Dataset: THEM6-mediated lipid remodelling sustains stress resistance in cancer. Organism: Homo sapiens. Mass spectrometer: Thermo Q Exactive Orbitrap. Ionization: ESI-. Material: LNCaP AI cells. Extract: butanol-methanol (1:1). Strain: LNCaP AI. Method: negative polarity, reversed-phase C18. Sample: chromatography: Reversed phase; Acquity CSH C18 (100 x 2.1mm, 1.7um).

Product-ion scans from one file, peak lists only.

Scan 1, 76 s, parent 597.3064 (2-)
[87.0875,6%]
[128.6057,6%]
[152.9962,63%]
[241.0117,13%]
[281.2481,49%]
[315.0482,26%]
[394.3426,6%]
[511.3425,6%]
[597.3065,100%]
[785.5341,6%]

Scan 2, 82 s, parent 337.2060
[78.9588,12%]
[96.9601,11%]
[96.9696,27%]
[180.9074,2%]
[198.9178,21%]
[216.9286,18%]
[278.2509,1%]
[282.8552,3%]
[300.8659,16%]
[337.2056,100%]

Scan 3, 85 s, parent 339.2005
[57.0786,1%]
[69.8902,2%]
[183.0125,2%]
[240.8767,2%]
[339.2001,100%]

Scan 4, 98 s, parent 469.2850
[85.9933,1%]
[96.9600,10%]
[138.9864,2%]
[352.8147,2%]
[364.7397,2%]
[469.2839,100%]

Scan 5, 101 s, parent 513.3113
[96.9602,6%]
[169.0922,3%]
[190.1717,2%]
[265.0885,3%]
[298.8592,4%]
[407.6749,3%]
[513.3110,100%]

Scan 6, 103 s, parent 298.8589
[137.9189,90%]
[182.0738,91%]
[204.1781,100%]

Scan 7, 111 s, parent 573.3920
[96.9698,3%]
[116.1441,3%]
[224.0692,10%]
[239.9420,3%]
[288.2926,100%]
[452.8843,2%]
[513.3692,51%]

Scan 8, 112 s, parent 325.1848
[54.5680,1%]
[59.1589,1%]
[100.2719,1%]
[104.7972,1%]
[170.8289,2%]
[183.0126,2%]
[325.1843,100%]

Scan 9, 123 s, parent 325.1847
[73.9857,1%]
[77.9639,1%]
[139.8720,1%]
[183.0117,2%]
[183.0707,1%]
[195.1988,1%]
[289.8308,1%]
[306.8169,1%]
[317.8642,1%]
[325.1843,100%]

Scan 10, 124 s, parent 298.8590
[52.5825,54%]
[60.1243,52%]
[60.8282,55%]
[64.0989,57%]
[64.3278,53%]
[76.3534,58%]
[91.3164,100%]
[134.4444,62%]
[148.4069,69%]
[161.7345,72%]

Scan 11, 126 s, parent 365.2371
[54.0488,2%]
[73.0442,2%]
[96.9600,9%]
[115.9597,2%]
[237.2499,2%]
[284.7119,3%]
[365.2368,100%]

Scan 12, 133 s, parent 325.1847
[57.9454,1%]
[83.9934,1%]
[183.0120,1%]
[272.7374,1%]
[306.8174,2%]
[325.1844,100%]

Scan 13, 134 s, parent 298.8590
[96.1183,74%]
[148.7210,78%]
[263.1657,100%]

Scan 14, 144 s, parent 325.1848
[62.3290,1%]
[69.4549,1%]
[94.4582,1%]
[102.2073,1%]
[150.3767,1%]
[172.5956,1%]
[183.0119,2%]
[201.5690,1%]
[281.0716,1%]
[325.1841,100%]

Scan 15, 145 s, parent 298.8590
[50.9620,14%]
[270.0053,21%]
[280.8094,100%]

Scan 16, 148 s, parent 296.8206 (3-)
[78.9587,13%]
[158.9256,4%]
[176.9360,29%]
[196.8950,4%]
[216.8538,6%]
[278.8096,100%]
[279.8098,5%]
[296.8203,20%]

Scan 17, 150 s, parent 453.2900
[67.0693,3%]
[94.8827,3%]
[96.9599,5%]
[201.2099,3%]
[453.2891,100%]

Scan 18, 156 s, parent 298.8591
[78.9588,18%]
[89.0804,13%]
[94.8922,13%]
[242.0378,16%]
[280.8102,100%]
[296.8069,15%]

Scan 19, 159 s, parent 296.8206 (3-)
[78.9586,12%]
[176.9360,28%]
[196.8948,4%]
[216.8535,6%]
[278.8097,100%]
[279.8089,5%]
[296.8194,17%]

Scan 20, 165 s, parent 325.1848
[64.9307,1%]
[303.8819,1%]
[306.8157,1%]
[325.1842,100%]

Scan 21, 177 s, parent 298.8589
[59.0970,21%]
[69.3474,24%]
[117.5554,29%]
[170.4911,31%]
[231.5160,32%]
[280.8080,100%]

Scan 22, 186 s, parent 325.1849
[54.0561,1%]
[170.2132,1%]
[185.0154,1%]
[315.0719,1%]
[325.1842,100%]

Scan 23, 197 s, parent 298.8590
[59.0132,43%]
[86.0283,40%]
[93.0176,42%]
[107.9386,43%]
[190.9209,42%]
[280.8090,100%]

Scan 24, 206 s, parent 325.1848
[52.0051,1%]
[97.8913,1%]
[109.9845,1%]
[128.0690,1%]
[183.0116,1%]
[264.8087,1%]
[306.8177,1%]
[325.1842,100%]

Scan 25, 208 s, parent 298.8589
[59.0666,50%]
[78.9585,52%]
[198.8406,64%]
[248.9803,53%]
[280.8107,100%]
[282.0697,60%]

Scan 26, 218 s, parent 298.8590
[51.2806,59%]
[54.5370,56%]
[71.4482,100%]
[73.5928,69%]
[88.1733,68%]
[102.6787,81%]

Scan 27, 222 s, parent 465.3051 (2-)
[96.9600,6%]
[97.2468,3%]
[112.8668,4%]
[165.4445,3%]
[265.1030,3%]
[291.9144,4%]
[465.3047,100%]
[548.6194,3%]
[848.9315,4%]
[891.8881,4%]

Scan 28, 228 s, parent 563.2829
[96.9601,9%]
[465.3045,100%]
[466.3071,7%]

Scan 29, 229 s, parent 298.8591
[66.4180,64%]
[68.0763,76%]
[69.3457,63%]
[80.1588,68%]
[82.6479,75%]
[87.9308,79%]
[271.2274,100%]

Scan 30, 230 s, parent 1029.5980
[465.3041,100%]

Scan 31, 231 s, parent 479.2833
[96.9601,100%]
[123.1194,2%]
[135.1274,2%]
[180.9204,2%]
[203.0997,2%]
[424.3874,2%]
[479.2834,14%]

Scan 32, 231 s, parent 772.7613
[72.0877,51%]
[115.1276,74%]
[118.9471,67%]
[194.9460,69%]
[312.2827,72%]
[358.2450,62%]
[424.7936,82%]
[460.8187,100%]
[478.8269,77%]

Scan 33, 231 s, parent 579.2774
[78.9585,3%]
[96.9599,6%]
[96.9696,4%]
[176.9356,3%]
[222.8677,2%]
[237.7471,2%]
[351.9297,3%]
[356.7764,2%]
[481.2993,100%]
[482.3043,10%]

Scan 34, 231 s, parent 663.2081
[88.0597,5%]
[96.9695,7%]
[176.9364,6%]
[178.8844,28%]
[196.8948,100%]
[239.8625,5%]
[440.1689,5%]
[465.3029,5%]
[467.3091,7%]
[576.7809,6%]

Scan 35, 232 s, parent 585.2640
[86.1001,3%]
[96.9601,21%]
[96.9693,4%]
[99.9971,3%]
[130.1742,3%]
[163.1887,4%]
[465.3041,100%]
[466.3064,5%]
[555.6550,4%]
[585.2665,4%]

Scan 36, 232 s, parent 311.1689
[70.9428,1%]
[78.0467,1%]
[83.9436,1%]
[183.0121,2%]
[212.7628,2%]
[229.9164,2%]
[260.0012,2%]
[311.1688,100%]

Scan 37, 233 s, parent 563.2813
[96.9600,11%]
[465.3046,5%]
[466.3076,100%]
[467.3051,9%]

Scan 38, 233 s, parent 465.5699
[96.9601,100%]

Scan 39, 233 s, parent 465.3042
[96.9600,34%]
[465.3044,100%]

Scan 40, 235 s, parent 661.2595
[96.9694,8%]
[149.8745,4%]
[194.9456,4%]
[230.2374,4%]
[354.8871,4%]
[465.1613,4%]
[465.2383,5%]
[465.3039,100%]
[466.3082,4%]
[626.2090,4%]

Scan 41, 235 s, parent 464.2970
[96.9600,100%]

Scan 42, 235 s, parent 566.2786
[96.9600,6%]
[98.9560,9%]
[352.8151,4%]
[466.3079,14%]
[467.3063,14%]
[468.3063,100%]
[469.3078,2%]

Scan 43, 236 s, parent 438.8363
[78.9587,54%]
[96.9695,100%]
[149.9167,45%]
[300.8665,89%]

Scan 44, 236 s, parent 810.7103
[96.9697,100%]
[137.9739,80%]
[176.2123,99%]
[746.4660,88%]

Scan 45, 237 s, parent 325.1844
[64.0836,1%]
[183.0125,2%]
[232.0169,1%]
[325.1842,100%]

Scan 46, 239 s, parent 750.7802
[96.9694,45%]
[194.9463,24%]
[216.9285,25%]
[419.8798,18%]
[420.8267,23%]
[455.1325,19%]
[456.8441,100%]
[549.9066,23%]

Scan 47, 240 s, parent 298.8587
[167.9284,86%]
[179.1155,100%]

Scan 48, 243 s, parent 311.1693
[69.0658,1%]
[182.1349,1%]
[183.0111,2%]
[297.9106,1%]
[311.1686,100%]

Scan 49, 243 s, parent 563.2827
[96.9599,10%]
[96.9695,2%]
[465.3042,100%]
[466.3068,7%]

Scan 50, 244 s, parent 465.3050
[96.9600,29%]
[465.3041,100%]

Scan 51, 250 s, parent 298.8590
[68.3728,42%]
[75.5141,36%]
[91.3169,100%]
[125.9014,43%]
[138.9078,53%]
[209.3100,52%]

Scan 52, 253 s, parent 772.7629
[96.9697,41%]
[184.0302,26%]
[237.9541,25%]
[424.7936,30%]
[442.8015,65%]
[460.2707,26%]
[460.8156,35%]
[478.8311,100%]
[611.6332,24%]
[663.4524,27%]

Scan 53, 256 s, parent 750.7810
[96.9696,51%]
[176.9367,25%]
[194.9455,49%]
[219.8580,24%]
[402.8120,32%]
[420.8254,87%]
[438.8358,49%]
[456.8453,100%]
[461.3596,24%]
[663.5685,26%]

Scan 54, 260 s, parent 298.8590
[105.0550,68%]
[194.2486,100%]
[256.1675,91%]

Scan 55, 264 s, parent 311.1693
[91.3172,3%]
[156.8136,1%]
[183.0125,4%]
[311.1688,100%]

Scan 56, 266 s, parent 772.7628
[96.9697,26%]
[194.9461,29%]
[243.2258,23%]
[442.8053,100%]
[460.8141,43%]
[478.8285,49%]
[502.5326,28%]
[588.3546,26%]
[716.7567,27%]
[765.4776,36%]

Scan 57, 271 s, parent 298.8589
[53.5454,86%]
[58.6493,79%]
[116.4927,100%]

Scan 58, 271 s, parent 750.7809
[96.9693,35%]
[152.1119,18%]
[176.9356,19%]
[186.7951,18%]
[194.9460,23%]
[402.8130,22%]
[420.8244,67%]
[438.8380,23%]
[456.8448,100%]
[697.4909,19%]

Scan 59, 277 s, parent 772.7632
[54.9421,46%]
[96.9700,99%]
[309.7277,51%]
[442.8072,100%]
[460.8217,55%]
[478.8270,64%]

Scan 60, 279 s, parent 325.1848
[83.1003,1%]
[91.3244,4%]
[115.2675,1%]
[189.8588,1%]
[228.5113,1%]
[325.1840,100%]

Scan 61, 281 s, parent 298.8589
[82.0932,79%]
[104.9996,94%]
[197.8351,100%]

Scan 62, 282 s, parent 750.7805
[78.9588,14%]
[96.9696,92%]
[134.8896,16%]
[194.9465,17%]
[216.9279,27%]
[420.3702,14%]
[420.8241,79%]
[438.8351,63%]
[456.8490,100%]
[673.1356,18%]

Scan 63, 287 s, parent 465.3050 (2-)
[82.2797,6%]
[96.9599,21%]
[132.9939,6%]
[138.7698,6%]
[174.8531,6%]
[341.8841,6%]
[373.3653,6%]
[398.3778,6%]
[459.3025,6%]
[465.3016,100%]

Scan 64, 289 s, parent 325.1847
[68.0501,1%]
[160.0331,1%]
[183.0117,2%]
[244.1324,1%]
[325.1842,100%]

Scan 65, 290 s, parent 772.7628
[55.9270,22%]
[96.9694,46%]
[194.9460,34%]
[213.9029,25%]
[399.3333,27%]
[442.8071,55%]
[443.8201,32%]
[460.8190,100%]
[478.8314,41%]

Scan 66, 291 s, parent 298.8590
[55.4119,62%]
[56.1693,69%]
[58.7518,77%]
[74.9842,74%]
[150.4185,79%]
[215.3783,100%]

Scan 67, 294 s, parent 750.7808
[78.0847,13%]
[96.9694,19%]
[155.2006,14%]
[176.9363,30%]
[194.9463,27%]
[268.9027,14%]
[420.8246,55%]
[438.8350,20%]
[456.8449,100%]

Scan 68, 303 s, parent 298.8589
[56.9406,69%]
[62.9473,98%]
[200.9168,100%]

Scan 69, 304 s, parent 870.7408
[96.9694,60%]
[115.1016,52%]
[194.9466,49%]
[460.8120,70%]
[576.8024,100%]
[812.8778,51%]

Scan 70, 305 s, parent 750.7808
[78.9589,14%]
[96.9695,47%]
[143.1754,11%]
[194.9453,18%]
[216.9293,18%]
[219.2327,11%]
[402.8118,14%]
[420.8253,54%]
[438.8356,23%]
[456.8474,100%]

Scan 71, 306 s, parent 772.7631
[72.9506,25%]
[83.0563,21%]
[87.9412,22%]
[96.9696,50%]
[101.0967,24%]
[424.7963,30%]
[442.8074,100%]
[460.8194,52%]
[478.8262,35%]
[555.8389,30%]

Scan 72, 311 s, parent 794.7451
[96.9698,100%]
[100.9736,46%]
[155.9268,56%]
[176.1978,55%]
[302.7628,58%]
[528.3817,62%]
[544.7585,67%]
[737.5258,58%]

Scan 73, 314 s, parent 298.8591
[82.9199,83%]
[148.1931,100%]
[238.0949,88%]

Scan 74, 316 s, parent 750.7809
[78.9591,24%]
[96.9695,43%]
[176.9364,26%]
[194.9460,36%]
[216.9290,25%]
[318.8785,24%]
[420.8250,78%]
[438.8366,93%]
[456.8447,100%]
[547.0894,23%]

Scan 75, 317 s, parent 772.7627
[96.8983,20%]
[96.9694,33%]
[126.9910,21%]
[194.9462,28%]
[424.7975,30%]
[442.8041,51%]
[460.8112,24%]
[478.8274,100%]
[551.1447,35%]

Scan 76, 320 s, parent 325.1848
[53.0509,1%]
[80.0908,1%]
[80.9425,1%]
[183.0120,4%]
[192.0493,1%]
[197.8380,1%]
[221.2796,1%]
[249.7528,1%]
[325.1842,100%]

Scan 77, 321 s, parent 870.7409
[63.0926,38%]
[96.9697,87%]
[102.0807,42%]
[318.3349,54%]
[328.0612,52%]
[384.9919,53%]
[460.8209,64%]
[573.7151,49%]
[576.8035,100%]

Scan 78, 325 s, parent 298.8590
[52.6896,84%]
[58.7431,69%]
[111.8305,93%]
[125.3575,85%]
[193.7625,100%]

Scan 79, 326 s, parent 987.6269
[83.0140,25%]
[205.1594,40%]
[298.3695,21%]
[300.8053,20%]
[455.5274,22%]
[526.3721,23%]
[533.2769,100%]
[751.4435,74%]
[969.6080,93%]
[987.6305,26%]

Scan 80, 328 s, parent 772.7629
[96.9695,35%]
[176.2000,20%]
[197.8679,22%]
[424.7974,34%]
[442.8063,100%]
[458.1300,21%]
[460.8175,43%]
[584.6383,21%]

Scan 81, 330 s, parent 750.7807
[96.9696,59%]
[176.9363,16%]
[194.9461,44%]
[216.9291,14%]
[336.8865,17%]
[420.8248,23%]
[436.6787,15%]
[438.8341,52%]
[456.8445,100%]
[656.9025,14%]

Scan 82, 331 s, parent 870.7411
[96.9692,100%]
[387.6694,67%]
[442.8047,92%]
[460.8225,76%]
[478.8237,63%]
[482.1450,72%]
[487.0083,65%]

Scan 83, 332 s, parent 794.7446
[96.9691,98%]
[128.0466,90%]
[137.9400,85%]
[259.1207,81%]
[464.7871,96%]
[528.0857,100%]

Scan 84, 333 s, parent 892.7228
[115.8556,64%]
[194.9469,73%]
[446.0866,68%]
[475.8974,80%]
[598.7856,100%]
[796.7026,85%]

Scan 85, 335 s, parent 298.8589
[101.9227,73%]
[136.8573,77%]
[177.1995,96%]
[179.0112,84%]
[193.1169,79%]
[194.0466,100%]
[249.0964,90%]

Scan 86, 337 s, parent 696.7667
[73.0837,39%]
[85.0870,45%]
[96.9694,76%]
[104.8887,40%]
[222.0593,47%]
[309.2434,44%]
[526.7403,54%]
[544.7610,100%]

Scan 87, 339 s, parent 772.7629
[96.9693,35%]
[178.1107,18%]
[194.9466,21%]
[301.2747,20%]
[420.8276,19%]
[442.8067,100%]
[453.3684,18%]
[460.8186,40%]
[478.8276,71%]
[577.1606,24%]

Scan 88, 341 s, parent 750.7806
[96.9695,25%]
[194.9467,26%]
[216.9278,29%]
[336.8864,17%]
[402.8168,24%]
[420.8227,33%]
[456.8462,100%]
[553.1998,21%]
[589.7694,17%]
[730.2217,18%]

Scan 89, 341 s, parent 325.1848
[80.0997,1%]
[183.0111,1%]
[196.1033,1%]
[325.1841,100%]

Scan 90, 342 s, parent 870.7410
[80.0656,52%]
[96.9695,100%]
[309.0121,66%]
[478.8252,77%]
[575.6348,74%]
[670.2474,62%]

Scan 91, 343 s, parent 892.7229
[76.9763,58%]
[169.8694,67%]
[216.2102,66%]
[544.7552,100%]
[788.2225,68%]
[807.3348,70%]

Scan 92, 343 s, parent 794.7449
[109.0762,100%]
[139.8191,79%]
[174.8291,87%]
[189.1838,95%]
[427.1459,100%]
[428.9605,88%]
[455.6501,93%]

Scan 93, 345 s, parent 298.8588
[52.3972,16%]
[56.5733,16%]
[59.5236,17%]
[79.5808,18%]
[79.5995,16%]
[91.3241,100%]
[230.6357,19%]
[279.3484,18%]

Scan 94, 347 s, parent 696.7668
[78.9585,49%]
[96.9694,85%]
[118.0680,50%]
[285.2883,53%]
[327.3818,57%]
[384.1780,56%]
[526.7402,100%]
[529.7173,56%]
[544.7574,59%]
[630.2916,59%]

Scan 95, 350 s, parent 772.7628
[96.9696,23%]
[247.7773,20%]
[329.9919,20%]
[411.2341,19%]
[442.8083,100%]
[460.8184,36%]
[478.8298,37%]
[522.7726,23%]
[704.8893,21%]
[708.3454,21%]

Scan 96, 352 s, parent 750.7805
[60.9667,11%]
[96.9696,40%]
[173.0960,12%]
[216.9278,19%]
[301.9507,11%]
[318.8762,14%]
[420.8228,24%]
[438.8347,49%]
[456.8464,100%]
[630.1081,14%]

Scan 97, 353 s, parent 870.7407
[96.9692,97%]
[182.0663,72%]
[286.8721,67%]
[288.9872,73%]
[426.7614,85%]
[442.8078,89%]
[460.8161,100%]
[528.7848,95%]
[677.7163,92%]
[802.1578,82%]

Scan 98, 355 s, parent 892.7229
[166.0545,48%]
[354.7897,51%]
[412.0388,51%]
[531.7336,51%]
[544.7576,68%]
[580.7778,86%]
[598.7870,100%]
[646.9093,54%]
[738.4224,48%]
[852.4006,62%]

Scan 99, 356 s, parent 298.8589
[50.1609,84%]
[53.4035,71%]
[53.5593,68%]
[55.5863,91%]
[58.3700,66%]
[71.7353,87%]
[110.1775,86%]
[139.5647,100%]
[182.4382,90%]
[213.3788,100%]

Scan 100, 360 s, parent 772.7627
[73.0216,21%]
[96.9695,24%]
[168.9119,24%]
[176.9355,33%]
[194.9456,32%]
[424.7971,40%]
[442.8071,100%]
[460.8213,78%]
[478.8255,99%]
[732.8748,23%]

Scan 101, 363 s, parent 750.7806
[77.0670,13%]
[96.9696,19%]
[194.9467,25%]
[216.9284,22%]
[318.8789,20%]
[342.8752,13%]
[402.8144,18%]
[420.8242,63%]
[438.8347,48%]
[456.8459,100%]

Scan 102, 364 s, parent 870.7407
[96.9694,96%]
[150.9514,76%]
[194.9466,78%]
[216.9281,88%]
[460.8154,100%]
[464.0005,73%]
[466.7723,62%]
[500.3784,61%]
[615.7614,70%]

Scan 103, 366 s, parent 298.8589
[87.0831,76%]
[137.9130,77%]
[194.1082,100%]
[201.9364,96%]

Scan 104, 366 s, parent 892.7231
[78.9588,73%]
[96.9696,71%]
[218.2162,82%]
[218.2396,80%]
[223.0813,75%]
[276.7675,91%]
[420.6806,84%]
[598.7782,100%]

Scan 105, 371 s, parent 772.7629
[96.9700,22%]
[397.7988,14%]
[442.8068,100%]
[460.8168,28%]
[478.8286,73%]
[551.2618,16%]
[651.2613,19%]
[769.0366,17%]

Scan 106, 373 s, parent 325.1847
[163.4357,1%]
[183.0118,2%]
[251.4949,1%]
[325.1842,100%]

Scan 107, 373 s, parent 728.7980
[407.1055,40%]
[434.8600,100%]
[576.8091,73%]

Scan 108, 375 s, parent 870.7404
[69.0209,50%]
[72.0734,58%]
[96.9690,83%]
[194.9466,72%]
[442.8033,100%]
[460.8161,85%]

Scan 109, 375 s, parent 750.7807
[96.9696,72%]
[176.9343,17%]
[194.9468,13%]
[216.9269,23%]
[318.8767,20%]
[358.8644,14%]
[420.8243,65%]
[438.8364,35%]
[456.8448,100%]
[637.0545,13%]

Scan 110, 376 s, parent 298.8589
[56.8960,72%]
[143.9649,90%]
[159.0774,86%]
[226.1229,100%]
[249.2554,96%]

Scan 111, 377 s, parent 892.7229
[83.8476,46%]
[93.4754,41%]
[96.9695,100%]
[124.5320,46%]
[325.0030,56%]

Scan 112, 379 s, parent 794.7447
[96.9690,32%]
[210.1978,17%]
[279.2333,92%]
[305.2491,100%]
[320.7927,18%]
[415.2133,21%]
[529.0334,19%]
[544.7576,28%]
[562.7709,19%]

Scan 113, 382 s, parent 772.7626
[78.9586,24%]
[96.9695,100%]
[117.9503,3%]
[224.8819,3%]
[344.9467,3%]
[415.4844,3%]
[424.7937,3%]
[442.8056,6%]
[528.6942,4%]

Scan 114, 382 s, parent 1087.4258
[78.9587,18%]
[96.9695,43%]
[129.9230,5%]
[198.9176,50%]
[216.9281,100%]
[416.0693,5%]
[505.2751,4%]
[647.9407,5%]
[669.4760,5%]
[944.2662,5%]

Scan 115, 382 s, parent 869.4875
[78.9587,19%]
[96.9696,100%]
[176.9362,12%]
[194.9470,4%]
[311.2071,2%]
[372.9708,2%]
[448.9170,2%]
[645.1636,3%]
[659.5142,11%]
[771.5106,12%]

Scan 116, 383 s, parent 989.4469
[78.9587,17%]
[96.9696,44%]
[148.1577,4%]
[198.9180,70%]
[216.9285,100%]
[239.7376,3%]
[246.7840,3%]
[373.8482,3%]
[647.0044,3%]
[683.7652,3%]

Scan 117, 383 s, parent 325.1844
[74.0408,1%]
[183.0119,1%]
[253.4427,1%]
[325.1843,100%]

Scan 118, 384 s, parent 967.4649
[78.9587,22%]
[96.9696,100%]
[137.8848,3%]
[176.9355,12%]
[194.9469,7%]
[460.9616,3%]
[508.6868,3%]
[659.5043,10%]
[685.3467,4%]
[771.5058,41%]
